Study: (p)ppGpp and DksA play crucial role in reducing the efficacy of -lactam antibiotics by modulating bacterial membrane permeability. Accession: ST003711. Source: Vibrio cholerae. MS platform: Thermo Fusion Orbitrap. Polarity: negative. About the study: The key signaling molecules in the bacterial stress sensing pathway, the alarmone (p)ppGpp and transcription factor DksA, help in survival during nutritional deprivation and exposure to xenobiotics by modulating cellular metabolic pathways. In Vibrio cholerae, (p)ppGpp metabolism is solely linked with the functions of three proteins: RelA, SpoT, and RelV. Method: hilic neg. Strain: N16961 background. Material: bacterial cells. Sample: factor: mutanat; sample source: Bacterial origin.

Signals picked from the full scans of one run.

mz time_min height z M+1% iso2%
145.0505 5.40 3.7e4 - - -
312.7338 5.40 8.9e3 - - -
388.6639 5.40 8.3e3 - - -
253.0931 5.40 7.6e3 - - -
316.7283 5.40 7.4e3 - - -
177.8447 5.40 7.1e3 - - -
201.9969 5.40 6.3e3 - - -
292.8378 5.40 5.8e3 - - -
280.8117 5.40 5.6e3 - - -
219.8554 5.40 5.1e3 - - -
600.5684 5.40 4.7e3 - - -
128.9594 5.43 5.3e4 - - -
91.0035 5.43 2.5e4 - - -
314.7310 5.43 1.2e4 - - -
290.8405 5.43 6.7e3 - - -
438.7264 5.43 6.2e3 - - -
446.6224 5.43 5.6e3 - - -
268.7933 5.43 4.7e3 - - -
513.6653 5.46 3.3e4 2 40 -
514.6735 5.46 2.7e4 2 45 -
200.0331 5.46 1.4e4 - - -
102.9566 5.46 1.2e4 - - -
202.0263 5.46 7.7e3 - - -
238.8011 5.46 7.4e3 - - -
298.7569 5.46 6.9e3 - - -
204.0337 5.46 6.7e3 - - -
372.6896 5.46 6.3e3 - - -
434.7317 5.46 5.7e3 - - -
192.0014 5.46 5.3e3 - - -
586.5916 5.46 5.1e3 - - -
500.6579 5.49 6.0e4 2 44 -
499.6498 5.49 5.6e4 2 39 -
237.0916 5.49 5.3e4 - - -
146.0821 5.49 5.1e4 - - -
477.1728 5.49 3.7e4 1 22 -
190.0042 5.49 1.8e4 - - -
134.0280 5.49 1.3e4 - - -
187.0098 5.49 1.0e4 - - -
224.1657 5.49 8.9e3 - - -
242.0519 5.49 7.5e3 - - -
282.8090 5.49 6.5e3 - - -
174.0303 5.49 6.4e3 - - -
239.0774 5.49 5.8e3 - - -
225.0618 5.49 5.8e3 - - -
176.9810 5.49 5.1e3 - - -
336.7783 5.49 5.1e3 - - -
202.9874 5.52 5.7e4 - - -
522.6707 5.52 2.8e4 2 44 -
214.0488 5.52 2.5e4 - - -
198.0748 5.52 9.3e3 - - -
125.0355 5.52 6.8e3 - - -
304.8563 5.52 6.4e3 - - -
261.0553 5.55 5.0e4 1 11 -
509.6634 5.55 2.9e4 2 55 -
253.9993 5.55 1.6e4 - - -
378.2280 5.55 9.3e3 - - -
958.5189 5.55 6.7e3 - - -
320.7469 5.55 6.2e3 - - -
314.8850 5.55 6.1e3 - - -
255.9966 5.55 5.4e3 - - -
201.0255 5.58 4.7e4 - - -
508.6551 5.58 4.5e4 2 44 -
131.0348 5.58 4.0e4 - - -
278.0438 5.58 1.2e4 - - -
286.8666 5.58 1.2e4 - - -
512.6589 5.58 6.6e3 - - -
299.0112 5.58 6.2e3 - - -
183.1026 5.58 5.4e3 - - -
327.9321 5.58 5.4e3 - - -
296.7598 5.58 5.2e3 - - -
128.9594 5.61 4.5e4 - - -
344.1829 5.61 2.7e4 - - -
236.9714 5.61 1.4e4 - - -
526.6357 5.61 9.7e3 - - -
494.6396 5.61 7.7e3 - - -
176.9750 5.61 7.5e3 - - -
261.9788 5.61 7.3e3 - - -
240.9523 5.61 7.3e3 - - -
194.9556 5.61 6.6e3 - - -
188.9362 5.64 3.5e4 - - -
203.1037 5.64 2.8e4 - - -
212.9807 5.64 1.7e4 - - -
163.0400 5.64 1.6e4 - - -
376.7731 5.64 1.4e4 - - -
318.9759 5.64 1.4e4 - - -
212.0331 5.64 9.3e3 - - -
117.0351 5.64 8.8e3 - - -
270.9864 5.64 8.3e3 - - -
256.1556 5.64 8.2e3 - - -
338.7755 5.64 7.9e3 - - -
300.8249 5.64 7.6e3 - - -
226.8922 5.64 6.6e3 - - -
320.9731 5.64 5.9e3 - - -
112.0232 5.64 5.8e3 - - -
343.0203 5.64 5.4e3 - - -
117.0322 5.64 4.8e3 - - -
119.0234 5.67 3.0e4 - - -
231.0147 5.67 1.8e4 - - -
378.7704 5.67 1.3e4 - - -
172.9622 5.67 1.2e4 - - -
